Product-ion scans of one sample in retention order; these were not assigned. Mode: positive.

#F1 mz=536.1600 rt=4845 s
<pre>
Mz 503.1070 Int 7
Mz 476.8704 Int 100
Mz 476.7590 Int 15
Mz 451.8624 Int 12
Mz 434.8605 Int 9
Mz 417.8572 Int 46
Mz 415.0367 Int 39
Mz 359.0289 Int 12
Mz 358.8445 Int 8
Mz 344.9763 Int 10
Mz 322.9146 Int 10
Mz 320.9196 Int 16
Mz 302.9089 Int 8
Mz 299.0619 Int 76
Mz 281.0512 Int 37
Mz 221.0842 Int 7
Mz 167.0555 Int 12
Mz 149.0449 Int 30
</pre>

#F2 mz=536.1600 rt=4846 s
<pre>
Mz 520.2079 Int 2
Mz 519.2308 Int 100
Mz 517.6738 Int 5
Mz 503.2577 Int 36
Mz 477.0564 Int 6
Mz 476.0235 Int 5
Mz 417.9295 Int 3
Mz 281.1486 Int 23
</pre>

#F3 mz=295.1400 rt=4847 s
<pre>
Mz 278.3056 Int 36
Mz 277.3414 Int 61
Mz 253.2633 Int 8
Mz 239.0987 Int 9
Mz 238.2733 Int 100
Mz 237.1953 Int 12
Mz 224.2452 Int 3
Mz 221.2437 Int 4
Mz 197.2257 Int 6
Mz 196.2094 Int 38
Mz 193.1597 Int 2
Mz 191.1765 Int 2
Mz 182.2163 Int 10
Mz 179.2072 Int 4
Mz 167.1666 Int 2
Mz 154.1556 Int 3
Mz 141.0644 Int 5
Mz 140.1741 Int 17
</pre>

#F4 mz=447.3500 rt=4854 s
<pre>
Mz 431.2574 Int 57
Mz 429.3967 Int 33
Mz 405.4411 Int 2
Mz 403.3535 Int 2
Mz 390.3118 Int 3
Mz 389.2542 Int 9
Mz 387.1816 Int 8
Mz 375.3625 Int 2
Mz 363.1742 Int 6
Mz 343.2107 Int 2
Mz 307.2329 Int 25
Mz 289.1856 Int 100
Mz 235.1571 Int 3
Mz 149.1062 Int 10
Mz 141.0990 Int 47
Mz 99.0948 Int 16
</pre>

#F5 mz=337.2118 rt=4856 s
<pre>
Mz 321.3648 Int 44
Mz 302.7221 Int 57
Mz 294.7458 Int 98
Mz 281.3292 Int 85
Mz 278.3400 Int 79
Mz 254.9102 Int 61
Mz 252.2763 Int 53
Mz 244.7918 Int 42
Mz 231.2235 Int 41
Mz 225.8613 Int 30
Mz 209.1686 Int 51
Mz 196.8811 Int 100
Mz 154.0876 Int 32
Mz 153.0979 Int 46
Mz 151.1133 Int 38
Mz 137.9034 Int 37
</pre>

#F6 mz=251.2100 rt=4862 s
<pre>
Mz 234.2673 Int 42
Mz 233.2335 Int 100
Mz 210.2339 Int 4
Mz 209.2578 Int 14
Mz 207.2617 Int 5
Mz 195.1671 Int 13
Mz 194.2254 Int 76
Mz 193.2498 Int 25
Mz 192.2006 Int 13
Mz 191.2148 Int 30
Mz 175.9673 Int 6
Mz 175.1229 Int 6
Mz 169.1719 Int 6
Mz 166.1550 Int 4
Mz 155.0993 Int 12
Mz 149.1241 Int 7
Mz 139.1535 Int 27
Mz 108.0917 Int 3
</pre>

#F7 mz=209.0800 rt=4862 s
<pre>
Mz 191.1475 Int 100
Mz 177.1325 Int 2
Mz 168.0978 Int 6
Mz 167.0846 Int 36
Mz 153.2004 Int 5
Mz 149.0384 Int 69
</pre>

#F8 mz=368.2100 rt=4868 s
<pre>
Mz 353.4338 Int 3
Mz 350.3303 Int 100
Mz 323.7198 Int 4
Mz 322.8008 Int 9
Mz 311.6612 Int 7
Mz 310.3777 Int 12
Mz 309.2779 Int 18
Mz 308.2714 Int 24
Mz 286.8697 Int 5
Mz 283.1151 Int 9
Mz 259.2615 Int 5
Mz 258.3110 Int 3
Mz 233.2883 Int 4
Mz 228.7694 Int 3
Mz 225.2543 Int 5
Mz 175.2117 Int 3
Mz 156.7999 Int 3
Mz 133.0695 Int 4
</pre>

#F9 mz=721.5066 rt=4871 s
<pre>
Mz 704.7943 Int 64
Mz 703.9119 Int 100
Mz 702.9773 Int 28
Mz 686.2684 Int 14
Mz 679.6714 Int 16
Mz 677.6624 Int 23
Mz 663.6005 Int 36
Mz 662.2903 Int 20
Mz 661.5403 Int 34
Mz 637.5472 Int 11
Mz 635.7860 Int 18
Mz 623.9250 Int 16
Mz 597.7607 Int 34
Mz 595.6260 Int 52
Mz 581.6727 Int 11
Mz 580.7704 Int 21
Mz 518.3650 Int 12
Mz 184.1288 Int 56
</pre>

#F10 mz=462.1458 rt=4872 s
<pre>
Mz 445.3008 Int 100
Mz 444.5269 Int 23
Mz 443.4694 Int 8
Mz 404.4216 Int 6
Mz 403.4402 Int 4
Mz 402.3453 Int 8
Mz 401.4788 Int 3
Mz 390.4384 Int 2
Mz 377.2760 Int 3
</pre>

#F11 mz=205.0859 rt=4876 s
<pre>
Mz 164.1201 Int 10
Mz 163.0915 Int 100
Mz 162.2063 Int 6
Mz 149.1875 Int 67
Mz 148.0087 Int 13
Mz 147.0433 Int 6
Mz 143.1402 Int 4
Mz 134.9199 Int 4
Mz 103.9758 Int 9
Mz 59.0697 Int 3
</pre>

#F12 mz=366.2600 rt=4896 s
<pre>
Mz 350.1158 Int 8
Mz 349.3665 Int 100
Mz 332.2943 Int 16
Mz 324.3489 Int 27
Mz 323.2288 Int 20
Mz 320.3427 Int 26
Mz 309.1635 Int 28
Mz 307.3677 Int 33
Mz 294.2327 Int 10
Mz 288.3385 Int 8
Mz 281.2646 Int 29
Mz 263.2363 Int 10
Mz 240.2361 Int 15
Mz 155.0731 Int 10
Mz 154.1773 Int 55
Mz 151.1649 Int 8
Mz 142.1278 Int 12
Mz 139.1673 Int 8
</pre>

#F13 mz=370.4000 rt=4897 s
<pre>
Mz 342.7372 Int 18
Mz 334.4021 Int 36
Mz 329.1840 Int 100
Mz 328.2043 Int 35
Mz 327.3828 Int 24
Mz 325.3981 Int 57
Mz 313.3538 Int 31
Mz 312.3270 Int 61
Mz 309.3536 Int 20
Mz 296.1886 Int 28
Mz 295.1872 Int 21
Mz 285.2580 Int 50
Mz 284.2043 Int 20
Mz 268.2627 Int 19
Mz 227.1616 Int 28
Mz 195.1223 Int 29
Mz 147.1892 Int 18
Mz 133.1528 Int 51
</pre>

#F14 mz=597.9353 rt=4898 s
<pre>
Mz 589.2609 Int 9
Mz 581.6102 Int 49
Mz 580.5843 Int 100
Mz 579.6378 Int 79
Mz 567.5290 Int 14
Mz 562.7964 Int 10
Mz 555.4006 Int 13
Mz 553.6620 Int 14
Mz 540.5667 Int 21
Mz 539.4561 Int 12
Mz 538.5944 Int 24
Mz 537.7929 Int 64
Mz 520.5380 Int 8
Mz 513.3963 Int 55
Mz 496.5256 Int 8
Mz 471.4257 Int 7
Mz 463.3392 Int 15
Mz 404.4532 Int 8
</pre>

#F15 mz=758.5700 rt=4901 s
<pre>
Mz 741.8436 Int 11
Mz 741.0377 Int 23
Mz 740.0814 Int 5
Mz 701.5553 Int 3
Mz 700.7478 Int 6
Mz 699.7965 Int 7
Mz 698.7374 Int 6
Mz 673.3567 Int 7
Mz 504.1717 Int 9
Mz 503.1975 Int 55
Mz 430.3109 Int 3
Mz 429.2404 Int 26
Mz 415.2179 Int 3
Mz 355.2742 Int 10
Mz 341.1960 Int 8
Mz 282.1538 Int 3
Mz 281.1648 Int 48
Mz 184.1592 Int 100
</pre>

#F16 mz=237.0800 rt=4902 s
<pre>
Mz 237.0831 Int 12
Mz 195.0362 Int 100
Mz 134.9785 Int 4
Mz 116.9681 Int 36
</pre>

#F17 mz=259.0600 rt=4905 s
<pre>
Mz 242.1639 Int 15
Mz 241.2292 Int 72
Mz 231.2593 Int 19
Mz 230.1400 Int 18
Mz 229.2331 Int 33
Mz 227.8007 Int 4
Mz 217.1947 Int 26
Mz 215.2569 Int 13
Mz 213.2307 Int 5
Mz 201.2563 Int 16
Mz 200.2277 Int 14
Mz 199.2563 Int 30
Mz 198.2070 Int 52
Mz 185.1235 Int 100
Mz 170.1693 Int 7
Mz 156.1223 Int 4
Mz 129.1662 Int 8
Mz 107.1071 Int 4
</pre>

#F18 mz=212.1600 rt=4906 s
<pre>
Mz 196.0864 Int 5
Mz 179.2210 Int 5
Mz 170.1753 Int 18
Mz 155.1760 Int 100
Mz 153.1918 Int 58
Mz 152.0750 Int 44
Mz 140.9208 Int 8
Mz 140.1643 Int 61
Mz 137.0784 Int 3
Mz 135.1656 Int 4
Mz 124.0414 Int 10
Mz 98.1349 Int 3
Mz 58.0905 Int 12
</pre>

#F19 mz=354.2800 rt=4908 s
<pre>
Mz 338.2958 Int 3
Mz 337.3874 Int 59
Mz 336.3495 Int 17
Mz 326.6509 Int 2
Mz 295.2742 Int 3
Mz 293.7318 Int 2
Mz 175.2047 Int 100
</pre>

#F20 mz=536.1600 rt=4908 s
<pre>
Mz 503.1081 Int 8
Mz 476.8705 Int 100
Mz 476.7592 Int 14
Mz 451.8630 Int 13
Mz 434.8595 Int 9
Mz 417.8572 Int 49
Mz 415.0366 Int 47
Mz 359.0289 Int 13
Mz 358.8439 Int 10
Mz 344.9763 Int 11
Mz 322.9150 Int 9
Mz 320.9193 Int 16
Mz 299.0619 Int 88
Mz 281.0514 Int 46
Mz 223.0636 Int 7
Mz 221.0842 Int 8
Mz 167.0556 Int 14
Mz 149.0449 Int 37
</pre>

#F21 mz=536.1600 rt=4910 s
<pre>
Mz 519.2149 Int 100
Mz 517.6547 Int 4
Mz 503.2435 Int 33
Mz 477.7882 Int 2
Mz 476.9743 Int 6
Mz 475.9131 Int 4
Mz 418.0339 Int 3
Mz 281.1115 Int 21
</pre>

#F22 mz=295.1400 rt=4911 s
<pre>
Mz 277.3377 Int 100
Mz 239.2155 Int 3
Mz 217.2332 Int 4
Mz 207.2515 Int 5
Mz 197.2233 Int 3
Mz 179.1374 Int 4
Mz 154.9633 Int 4
</pre>

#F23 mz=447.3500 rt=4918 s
<pre>
Mz 432.0704 Int 4
Mz 431.2238 Int 65
Mz 430.4434 Int 12
Mz 429.4700 Int 26
Mz 411.4092 Int 3
Mz 389.4128 Int 6
Mz 387.4229 Int 7
Mz 363.0812 Int 4
Mz 362.1380 Int 3
Mz 343.1747 Int 4
Mz 307.3071 Int 34
Mz 303.3084 Int 3
Mz 289.1877 Int 100
Mz 235.2747 Int 7
Mz 167.1682 Int 3
Mz 149.0418 Int 4
Mz 141.1825 Int 64
Mz 85.1201 Int 18
</pre>

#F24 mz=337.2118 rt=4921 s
<pre>
Mz 305.2925 Int 26
Mz 296.3249 Int 18
Mz 294.3412 Int 26
Mz 293.3103 Int 31
Mz 278.1758 Int 31
Mz 261.2992 Int 41
Mz 255.2792 Int 29
Mz 253.2447 Int 92
Mz 252.2877 Int 31
Mz 237.1055 Int 54
Mz 227.1149 Int 77
Mz 221.2241 Int 19
Mz 196.8849 Int 31
Mz 195.1779 Int 28
Mz 191.2095 Int 16
Mz 180.0284 Int 23
Mz 179.1166 Int 100
Mz 127.0328 Int 17
</pre>

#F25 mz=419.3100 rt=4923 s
<pre>
Mz 378.8513 Int 4
Mz 360.8391 Int 100
Mz 359.8361 Int 4
Mz 149.0235 Int 25
</pre>

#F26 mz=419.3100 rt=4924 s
<pre>
Mz 402.3865 Int 7
Mz 401.3708 Int 31
Mz 391.4406 Int 4
Mz 383.3515 Int 2
Mz 373.3564 Int 4
Mz 363.3150 Int 3
Mz 362.2653 Int 3
Mz 361.1413 Int 11
Mz 360.0881 Int 3
Mz 359.3264 Int 9
Mz 347.4026 Int 4
Mz 294.1040 Int 2
Mz 293.2540 Int 28
Mz 276.1790 Int 2
Mz 275.1147 Int 100
Mz 235.2276 Int 3
Mz 149.0270 Int 17
Mz 127.1245 Int 56
</pre>

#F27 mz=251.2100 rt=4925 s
<pre>
Mz 234.2894 Int 27
Mz 195.1266 Int 4
Mz 191.2358 Int 19
Mz 168.2150 Int 2
Mz 154.8133 Int 17
Mz 154.1724 Int 100
Mz 139.1836 Int 12
</pre>

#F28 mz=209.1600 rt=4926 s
<pre>
Mz 192.1416 Int 10
Mz 191.1559 Int 100
Mz 168.0876 Int 2
Mz 167.1733 Int 44
Mz 163.1935 Int 4
Mz 153.1544 Int 4
Mz 152.1584 Int 29
Mz 151.1779 Int 8
Mz 149.0828 Int 68
Mz 139.1096 Int 3
Mz 111.0961 Int 3
</pre>

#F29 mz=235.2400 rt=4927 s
<pre>
Mz 207.0040 Int 4
Mz 194.0974 Int 4
Mz 193.1461 Int 100
Mz 191.2241 Int 6
Mz 180.1645 Int 5
Mz 179.1082 Int 15
Mz 176.1015 Int 10
Mz 153.9722 Int 11
Mz 153.1115 Int 46
Mz 152.1495 Int 12
Mz 149.0377 Int 9
Mz 139.1704 Int 5
Mz 132.9456 Int 6
Mz 132.1480 Int 46
Mz 113.1438 Int 3
Mz 112.1239 Int 5
Mz 108.0979 Int 6
Mz 95.1160 Int 6
</pre>

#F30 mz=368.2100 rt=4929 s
<pre>
Mz 359.6797 Int 5
Mz 351.3237 Int 39
Mz 350.3707 Int 100
Mz 349.4342 Int 20
Mz 332.6529 Int 11
Mz 326.3842 Int 11
Mz 324.0939 Int 18
Mz 311.2922 Int 6
Mz 310.3009 Int 6
Mz 308.3102 Int 19
Mz 306.3806 Int 5
Mz 284.1457 Int 8
Mz 283.3219 Int 5
Mz 252.2983 Int 5
Mz 250.7321 Int 5
Mz 217.2308 Int 4
Mz 133.0960 Int 7
Mz 114.0758 Int 9
</pre>

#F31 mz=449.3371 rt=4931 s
<pre>
Mz 441.4470 Int 23
Mz 440.8066 Int 16
Mz 433.2424 Int 58
Mz 432.4105 Int 77
Mz 406.3825 Int 14
Mz 405.4393 Int 30
Mz 403.6603 Int 40
Mz 391.4314 Int 100
Mz 390.2163 Int 42
Mz 389.2789 Int 60
Mz 381.2411 Int 15
Mz 375.4583 Int 17
Mz 365.2414 Int 26
Mz 364.2861 Int 17
Mz 361.2653 Int 21
Mz 350.4355 Int 13
Mz 347.4225 Int 15
Mz 169.0370 Int 12
</pre>

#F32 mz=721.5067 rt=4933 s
<pre>
Mz 704.8492 Int 36
Mz 703.8107 Int 100
Mz 702.9414 Int 58
Mz 686.7667 Int 13
Mz 685.7634 Int 23
Mz 663.7451 Int 40
Mz 661.7609 Int 49
Mz 647.7990 Int 13
Mz 636.4694 Int 26
Mz 623.6288 Int 16
Mz 606.7611 Int 17
Mz 597.7014 Int 62
Mz 595.5740 Int 37
Mz 580.7806 Int 24
Mz 579.4653 Int 17
Mz 437.4644 Int 15
Mz 371.2672 Int 13
Mz 184.0918 Int 58
</pre>

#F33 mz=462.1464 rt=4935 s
<pre>
Mz 446.0866 Int 2
Mz 445.2794 Int 100
Mz 444.4514 Int 16
Mz 403.4282 Int 4
Mz 402.3595 Int 4
Mz 401.4316 Int 2
Mz 377.0514 Int 4
</pre>

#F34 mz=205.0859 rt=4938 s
<pre>
Mz 189.0081 Int 3
Mz 188.0630 Int 3
Mz 187.1989 Int 35
Mz 177.9474 Int 7
Mz 177.1143 Int 4
Mz 173.0977 Int 3
Mz 164.1756 Int 13
Mz 163.0435 Int 42
Mz 149.0685 Int 100
Mz 147.0163 Int 6
Mz 135.1302 Int 8
Mz 129.0304 Int 3
Mz 118.9350 Int 5
Mz 114.1387 Int 5
Mz 110.1511 Int 2
Mz 107.0976 Int 2
</pre>

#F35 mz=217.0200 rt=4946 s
<pre>
Mz 176.0777 Int 28
Mz 175.1310 Int 16
Mz 170.9651 Int 10
Mz 160.1918 Int 3
Mz 157.1855 Int 100
Mz 155.9520 Int 3
Mz 155.1031 Int 28
Mz 147.1571 Int 17
Mz 133.0619 Int 7
Mz 130.1521 Int 3
Mz 83.0554 Int 4
</pre>

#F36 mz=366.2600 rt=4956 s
<pre>
Mz 356.7406 Int 17
Mz 349.4261 Int 17
Mz 348.2086 Int 27
Mz 348.1256 Int 16
Mz 284.2944 Int 19
Mz 281.1144 Int 20
Mz 268.2995 Int 25
Mz 263.7612 Int 21
Mz 225.2295 Int 17
Mz 209.2132 Int 14
Mz 206.8515 Int 15
Mz 162.0108 Int 16
Mz 154.1202 Int 100
Mz 106.9121 Int 14
Mz 95.0858 Int 19
</pre>

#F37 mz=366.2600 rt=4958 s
<pre>
Mz 351.9843 Int 4
Mz 350.4346 Int 11
Mz 348.4288 Int 100
Mz 325.6838 Int 4
Mz 322.7092 Int 10
Mz 317.3512 Int 5
Mz 308.3106 Int 30
Mz 306.3434 Int 38
Mz 297.3697 Int 7
Mz 282.2007 Int 10
Mz 281.2942 Int 7
Mz 279.2463 Int 5
Mz 266.2525 Int 8
Mz 224.1897 Int 4
Mz 221.2474 Int 10
Mz 195.1884 Int 5
Mz 132.0985 Int 9
Mz 114.9580 Int 6
</pre>

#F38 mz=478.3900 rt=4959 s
<pre>
Mz 437.8629 Int 4
Mz 419.8527 Int 100
Mz 418.8557 Int 14
Mz 360.8388 Int 30
Mz 359.8434 Int 2
Mz 322.9149 Int 28
Mz 304.9039 Int 14
Mz 281.9127 Int 2
Mz 263.9005 Int 3
Mz 102.1277 Int 6
</pre>

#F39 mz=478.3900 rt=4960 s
<pre>
Mz 470.5314 Int 22
Mz 462.5417 Int 21
Mz 459.8432 Int 100
Mz 443.5404 Int 46
Mz 436.7455 Int 42
Mz 432.3998 Int 27
Mz 422.3723 Int 18
Mz 421.4714 Int 48
Mz 420.4711 Int 68
Mz 419.6909 Int 66
Mz 394.2743 Int 63
Mz 393.2254 Int 64
Mz 361.1313 Int 24
Mz 360.2600 Int 21
Mz 347.3403 Int 18
Mz 337.3324 Int 27
Mz 335.3434 Int 20
Mz 323.7084 Int 18
</pre>

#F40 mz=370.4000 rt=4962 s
<pre>
Mz 347.3759 Int 13
Mz 338.6746 Int 16
Mz 329.2292 Int 61
Mz 328.3866 Int 40
Mz 327.2919 Int 24
Mz 313.3539 Int 15
Mz 312.2479 Int 60
Mz 311.2687 Int 49
Mz 310.2627 Int 100
Mz 287.2892 Int 9
Mz 286.1634 Int 32
Mz 285.2368 Int 88
Mz 282.0989 Int 36
Mz 254.2987 Int 11
Mz 238.2695 Int 12
Mz 227.1497 Int 23
Mz 210.2195 Int 11
Mz 128.1012 Int 14
</pre>

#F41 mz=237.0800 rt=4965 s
<pre>
Mz 237.0832 Int 12
Mz 195.0362 Int 100
Mz 134.9785 Int 4
Mz 116.9681 Int 35
</pre>

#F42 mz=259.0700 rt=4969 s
<pre>
Mz 242.2224 Int 23
Mz 217.2231 Int 41
Mz 216.2603 Int 24
Mz 215.2001 Int 4
Mz 203.9039 Int 3
Mz 200.2105 Int 26
Mz 199.1830 Int 27
Mz 198.2515 Int 37
Mz 185.2188 Int 100
Mz 184.1096 Int 8
Mz 183.2171 Int 4
Mz 162.8791 Int 13
Mz 162.2007 Int 98
Mz 158.1911 Int 3
Mz 129.1402 Int 3
Mz 127.1720 Int 6
Mz 114.1266 Int 6
Mz 108.1108 Int 2
</pre>

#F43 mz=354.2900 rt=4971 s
<pre>
Mz 337.4020 Int 31
Mz 294.3246 Int 3
Mz 175.1689 Int 59
Mz 103.1295 Int 100
</pre>

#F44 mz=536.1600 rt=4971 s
<pre>
Mz 476.8704 Int 100
Mz 476.7591 Int 16
Mz 451.8629 Int 13
Mz 434.8605 Int 9
Mz 417.8571 Int 48
Mz 415.0366 Int 52
Mz 359.0286 Int 15
Mz 358.8439 Int 9
Mz 344.9765 Int 11
Mz 322.9147 Int 9
Mz 320.9194 Int 16
Mz 302.9086 Int 9
Mz 299.0618 Int 95
Mz 281.0512 Int 52
Mz 223.0634 Int 9
Mz 221.0844 Int 9
Mz 167.0556 Int 13
Mz 149.0449 Int 38
</pre>

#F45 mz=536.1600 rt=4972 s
<pre>
Mz 519.2343 Int 100
Mz 517.6817 Int 5
Mz 503.2701 Int 36
Mz 478.2351 Int 3
Mz 477.0840 Int 8
Mz 475.9297 Int 6
Mz 418.0457 Int 3
Mz 281.1519 Int 20
</pre>

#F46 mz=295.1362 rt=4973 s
<pre>
Mz 287.0249 Int 3
Mz 279.3155 Int 3
Mz 277.3460 Int 100
Mz 253.3075 Int 11
Mz 239.7485 Int 5
Mz 238.9881 Int 17
Mz 236.2742 Int 2
Mz 211.2163 Int 3
Mz 195.2079 Int 25
Mz 165.8454 Int 3
</pre>

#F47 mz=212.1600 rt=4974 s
<pre>
Mz 171.1188 Int 2
Mz 167.1102 Int 9
Mz 156.1080 Int 10
Mz 153.1721 Int 100
Mz 152.1535 Int 96
Mz 142.1237 Int 6
Mz 140.8633 Int 6
Mz 128.1071 Int 7
Mz 112.0983 Int 5
</pre>

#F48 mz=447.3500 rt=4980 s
<pre>
Mz 431.2738 Int 85
Mz 430.4457 Int 21
Mz 429.5099 Int 43
Mz 428.8210 Int 4
Mz 411.2709 Int 4
Mz 405.4978 Int 4
Mz 403.4953 Int 5
Mz 390.4297 Int 3
Mz 389.3888 Int 7
Mz 363.2472 Int 7
Mz 362.1339 Int 6
Mz 308.0400 Int 4
Mz 307.2827 Int 26
Mz 290.0934 Int 3
Mz 289.3308 Int 100
Mz 141.8538 Int 5
Mz 141.1144 Int 72
Mz 99.1079 Int 22
</pre>

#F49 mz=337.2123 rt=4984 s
<pre>
Mz 320.2144 Int 96
Mz 309.2753 Int 34
Mz 302.2157 Int 18
Mz 295.3410 Int 35
Mz 293.3648 Int 18
Mz 281.3156 Int 26
Mz 277.1992 Int 100
Mz 252.2414 Int 25
Mz 249.1942 Int 15
Mz 236.2977 Int 13
Mz 232.1967 Int 18
Mz 222.2802 Int 18
Mz 211.2175 Int 19
Mz 179.1895 Int 68
Mz 155.1285 Int 18
Mz 150.9160 Int 27
Mz 142.1539 Int 17
Mz 111.1413 Int 27
</pre>

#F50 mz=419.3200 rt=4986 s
<pre>
Mz 378.8499 Int 4
Mz 360.8388 Int 100
Mz 359.8365 Int 4
Mz 149.0232 Int 29
</pre>

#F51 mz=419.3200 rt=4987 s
<pre>
Mz 402.4734 Int 8
Mz 375.4174 Int 3
Mz 363.4115 Int 3
Mz 362.2692 Int 5
Mz 361.2072 Int 9
Mz 359.2402 Int 9
Mz 334.1888 Int 8
Mz 293.2998 Int 34
Mz 289.2390 Int 2
Mz 275.2653 Int 100
Mz 274.1827 Int 4
Mz 269.1812 Int 3
Mz 127.0993 Int 66
</pre>

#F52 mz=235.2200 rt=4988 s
<pre>
Mz 217.2551 Int 100
Mz 208.0261 Int 3
Mz 199.2418 Int 6
Mz 194.0927 Int 5
Mz 193.1507 Int 83
Mz 191.2286 Int 8
Mz 180.2062 Int 3
Mz 179.1877 Int 6
Mz 177.1144 Int 10
Mz 176.0619 Int 11
Mz 175.2185 Int 27
Mz 167.0807 Int 4
Mz 154.0300 Int 2
Mz 149.1633 Int 3
Mz 138.9879 Int 12
Mz 137.0775 Int 7
Mz 132.8313 Int 6
Mz 121.1497 Int 3
</pre>

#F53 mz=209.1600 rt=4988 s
<pre>
Mz 192.1707 Int 19
Mz 191.1626 Int 100
Mz 181.1790 Int 6
Mz 168.0066 Int 3
Mz 167.0152 Int 36
Mz 153.0873 Int 5
Mz 152.1759 Int 29
Mz 150.9745 Int 13
Mz 149.1733 Int 63
Mz 139.1062 Int 3
Mz 137.0607 Int 3
Mz 135.1282 Int 4
Mz 123.1194 Int 3
</pre>

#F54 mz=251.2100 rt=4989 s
<pre>
Mz 234.2895 Int 21
Mz 233.2915 Int 42
Mz 223.2384 Int 2
Mz 194.2436 Int 28
Mz 193.2201 Int 10
Mz 192.2140 Int 4
Mz 191.2396 Int 14
Mz 180.2322 Int 8
Mz 179.2284 Int 23
Mz 163.1621 Int 3
Mz 154.9765 Int 7
Mz 154.1802 Int 100
Mz 140.1558 Int 3
Mz 139.1679 Int 11
Mz 124.1647 Int 21
</pre>

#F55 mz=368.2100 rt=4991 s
<pre>
Mz 310.3197 Int 91
Mz 309.2969 Int 100
Mz 306.1501 Int 34
Mz 303.1799 Int 19
Mz 293.1395 Int 21
Mz 283.2415 Int 24
Mz 251.1772 Int 22
Mz 201.8822 Int 20
Mz 200.1090 Int 19
Mz 199.1799 Int 48
Mz 118.0491 Int 19
Mz 116.9228 Int 36
Mz 86.0784 Int 91
</pre>

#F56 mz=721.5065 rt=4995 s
<pre>
Mz 704.9218 Int 45
Mz 703.8888 Int 100
Mz 703.2014 Int 51
Mz 663.9727 Int 15
Mz 663.0236 Int 31
Mz 661.7700 Int 23
Mz 660.9663 Int 29
Mz 637.2383 Int 20
Mz 636.5193 Int 32
Mz 635.8156 Int 26
Mz 623.7460 Int 19
Mz 603.7704 Int 16
Mz 597.6556 Int 33
Mz 595.7220 Int 36
Mz 595.0686 Int 32
Mz 580.9219 Int 22
Mz 533.5742 Int 17
Mz 184.1737 Int 66
</pre>

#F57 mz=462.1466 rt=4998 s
<pre>
Mz 454.0293 Int 2
Mz 446.1735 Int 2
Mz 445.2701 Int 100
Mz 443.5410 Int 8
Mz 427.1590 Int 4
Mz 418.4427 Int 3
Mz 404.4845 Int 3
Mz 403.3699 Int 5
Mz 402.3926 Int 8
Mz 386.2368 Int 2
Mz 377.3660 Int 3
Mz 363.3205 Int 2
Mz 302.9026 Int 3
</pre>

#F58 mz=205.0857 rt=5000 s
<pre>
Mz 198.0549 Int 4
Mz 188.8771 Int 4
Mz 188.1847 Int 27
Mz 187.2055 Int 60
Mz 164.1832 Int 18
Mz 163.0920 Int 100
Mz 147.0311 Int 8
Mz 103.9392 Int 8
</pre>

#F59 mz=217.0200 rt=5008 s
<pre>
Mz 214.8511 Int 5
Mz 200.0724 Int 16
Mz 199.2563 Int 58
Mz 185.0964 Int 3
Mz 176.1550 Int 18
Mz 170.9085 Int 4
Mz 159.0499 Int 3
Mz 158.1749 Int 41
Mz 157.0678 Int 100
Mz 154.9862 Int 16
Mz 148.0087 Int 3
Mz 147.0931 Int 8
Mz 143.0672 Int 8
Mz 138.9398 Int 4
Mz 135.1136 Int 6
Mz 119.1117 Int 4
Mz 118.1122 Int 4
</pre>

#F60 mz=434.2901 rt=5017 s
<pre>
Mz 429.8011 Int 9
Mz 392.8505 Int 11
Mz 321.3530 Int 6
Mz 319.6805 Int 7
Mz 269.2959 Int 6
Mz 255.7251 Int 7
Mz 241.0211 Int 6
Mz 210.9489 Int 19
Mz 208.9523 Int 8
Mz 170.1517 Int 6
Mz 153.9609 Int 7
Mz 133.1320 Int 6
Mz 111.1178 Int 5
Mz 109.1006 Int 7
Mz 106.9228 Int 6
Mz 98.9843 Int 100
</pre>

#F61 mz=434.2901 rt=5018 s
<pre>
Mz 399.4663 Int 43
Mz 391.2770 Int 20
Mz 378.2629 Int 14
Mz 377.2134 Int 19
Mz 376.3356 Int 68
Mz 375.4345 Int 18
Mz 374.4110 Int 44
Mz 363.4181 Int 14
Mz 349.2696 Int 54
Mz 346.2296 Int 18
Mz 325.1934 Int 31
Mz 323.0780 Int 100
Mz 322.3642 Int 41
Mz 321.0342 Int 38
Mz 289.2630 Int 15
Mz 276.3243 Int 15
Mz 211.0907 Int 26
Mz 156.1630 Int 18
</pre>

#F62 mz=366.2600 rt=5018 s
<pre>
Mz 349.3046 Int 17
Mz 348.3204 Int 18
Mz 348.2150 Int 20
Mz 310.3110 Int 18
Mz 237.2882 Int 15
Mz 223.8603 Int 15
Mz 202.2120 Int 17
Mz 154.1205 Int 100
Mz 123.1164 Int 22
Mz 100.0789 Int 12
Mz 90.9706 Int 14
</pre>

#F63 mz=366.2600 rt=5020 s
<pre>
Mz 358.3916 Int 16
Mz 357.7545 Int 26
Mz 330.2869 Int 31
Mz 323.8513 Int 41
Mz 321.3154 Int 13
Mz 309.3054 Int 56
Mz 308.6850 Int 47
Mz 307.2707 Int 31
Mz 306.2612 Int 100
Mz 303.2042 Int 31
Mz 294.3350 Int 60
Mz 293.2654 Int 13
Mz 282.1728 Int 24
Mz 281.0896 Int 27
Mz 279.2883 Int 14
Mz 221.1631 Int 26
Mz 154.1664 Int 80
Mz 138.0196 Int 11
</pre>

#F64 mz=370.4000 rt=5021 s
<pre>
Mz 353.4329 Int 100
Mz 338.3448 Int 5
Mz 335.1897 Int 16
Mz 334.3987 Int 6
Mz 329.2574 Int 25
Mz 328.3157 Int 16
Mz 313.3280 Int 14
Mz 311.3361 Int 12
Mz 310.2176 Int 52
Mz 307.3026 Int 5
Mz 286.1510 Int 13
Mz 285.2244 Int 22
Mz 283.1411 Int 10
Mz 282.2307 Int 16
Mz 240.0649 Int 5
Mz 209.1775 Int 6
Mz 186.1267 Int 8
Mz 181.1607 Int 7
</pre>

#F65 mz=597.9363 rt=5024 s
<pre>
Mz 589.2800 Int 17
Mz 582.8146 Int 13
Mz 581.6680 Int 66
Mz 580.6902 Int 84
Mz 579.6586 Int 100
Mz 576.7922 Int 16
Mz 562.1154 Int 24
Mz 554.5179 Int 15
Mz 551.5018 Int 12
Mz 540.6064 Int 16
Mz 539.3004 Int 23
Mz 538.2015 Int 25
Mz 537.4264 Int 36
Mz 535.5461 Int 12
Mz 521.5640 Int 12
Mz 513.7610 Int 12
Mz 513.0500 Int 24
Mz 481.8547 Int 13
</pre>

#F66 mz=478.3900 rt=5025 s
<pre>
Mz 437.8627 Int 3
Mz 419.8528 Int 100
Mz 418.8571 Int 13
Mz 360.8389 Int 30
Mz 359.8437 Int 3
Mz 322.9149 Int 29
Mz 304.9041 Int 15
Mz 281.9157 Int 2
Mz 123.1170 Int 2
Mz 109.1013 Int 2
Mz 102.1280 Int 5
</pre>

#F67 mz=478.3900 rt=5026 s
<pre>
Mz 462.6989 Int 11
Mz 461.5065 Int 100
Mz 459.7670 Int 21
Mz 449.8939 Int 9
Mz 437.2815 Int 13
Mz 436.4303 Int 14
Mz 435.3473 Int 12
Mz 434.5160 Int 10
Mz 421.4376 Int 18
Mz 420.3150 Int 42
Mz 419.1792 Int 31
Mz 418.3841 Int 25
Mz 404.3659 Int 9
Mz 394.1904 Int 11
Mz 393.3872 Int 15
Mz 380.8370 Int 8
Mz 361.1331 Int 23
Mz 360.2560 Int 11
</pre>

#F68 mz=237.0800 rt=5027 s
<pre>
Mz 237.0833 Int 13
Mz 195.0363 Int 100
Mz 134.9786 Int 4
Mz 116.9681 Int 36
</pre>

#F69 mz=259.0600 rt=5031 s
<pre>
Mz 241.1931 Int 76
Mz 230.0993 Int 10
Mz 229.2386 Int 51
Mz 216.1636 Int 14
Mz 215.2613 Int 6
Mz 213.2293 Int 8
Mz 202.2018 Int 16
Mz 200.2352 Int 19
Mz 199.2130 Int 33
Mz 195.1564 Int 6
Mz 187.1839 Int 10
Mz 185.1182 Int 100
Mz 175.1637 Int 10
Mz 163.1686 Int 10
Mz 162.2032 Int 87
Mz 160.0329 Int 8
Mz 147.1291 Int 7
Mz 121.1134 Int 6
</pre>

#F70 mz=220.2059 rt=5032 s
<pre>
Mz 203.9534 Int 7
Mz 203.2292 Int 100
Mz 190.7935 Int 9
Mz 179.1832 Int 38
Mz 178.0427 Int 28
Mz 161.1979 Int 32
Mz 149.9139 Int 43
Mz 148.1539 Int 27
Mz 146.1766 Int 13
Mz 111.1036 Int 7
Mz 109.8488 Int 4
Mz 109.1323 Int 8
Mz 99.1063 Int 2
Mz 94.0025 Int 14
Mz 56.9654 Int 10
</pre>

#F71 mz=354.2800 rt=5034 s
<pre>
Mz 337.3891 Int 31
Mz 294.2558 Int 2
Mz 175.2101 Int 65
Mz 103.1231 Int 100
</pre>

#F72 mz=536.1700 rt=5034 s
<pre>
Mz 476.8705 Int 100
Mz 476.7592 Int 15
Mz 451.8626 Int 13
Mz 434.8607 Int 9
Mz 417.8573 Int 47
Mz 415.0367 Int 43
Mz 359.0284 Int 12
Mz 358.8439 Int 10
Mz 344.9766 Int 10
Mz 322.9150 Int 9
Mz 320.9195 Int 17
Mz 302.9088 Int 8
Mz 299.0619 Int 80
Mz 281.0514 Int 40
Mz 223.0636 Int 7
Mz 221.0843 Int 7
Mz 167.0555 Int 12
Mz 149.0449 Int 33
</pre>

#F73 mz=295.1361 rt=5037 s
<pre>
Mz 279.3317 Int 6
Mz 278.3249 Int 59
Mz 277.3116 Int 100
Mz 262.9067 Int 9
Mz 239.2318 Int 10
Mz 235.2382 Int 19
Mz 225.2799 Int 3
Mz 222.2747 Int 4
Mz 197.2240 Int 9
Mz 196.2428 Int 49
Mz 183.2151 Int 10
Mz 154.1997 Int 3
Mz 141.1512 Int 8
Mz 139.1505 Int 3
Mz 136.1729 Int 2
Mz 98.9193 Int 2
</pre>

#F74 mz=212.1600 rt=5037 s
<pre>
Mz 195.2180 Int 34
Mz 170.9503 Int 5
Mz 170.1767 Int 19
Mz 169.1210 Int 2
Mz 168.0742 Int 8
Mz 166.1784 Int 9
Mz 156.0510 Int 4
Mz 154.1894 Int 100
Mz 141.0700 Int 5
Mz 140.1841 Int 74
Mz 138.1713 Int 14
Mz 127.1102 Int 5
Mz 126.1134 Int 57
Mz 97.1153 Int 11
</pre>

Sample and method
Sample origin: Homo sapiens
Mass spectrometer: LTQ Orbitrap Velos
Study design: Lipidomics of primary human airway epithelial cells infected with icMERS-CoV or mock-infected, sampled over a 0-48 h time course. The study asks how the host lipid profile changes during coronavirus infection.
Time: 12 h
Treatment: icMERS-CoV infection
Material: primary human airway epithelial cells
Method: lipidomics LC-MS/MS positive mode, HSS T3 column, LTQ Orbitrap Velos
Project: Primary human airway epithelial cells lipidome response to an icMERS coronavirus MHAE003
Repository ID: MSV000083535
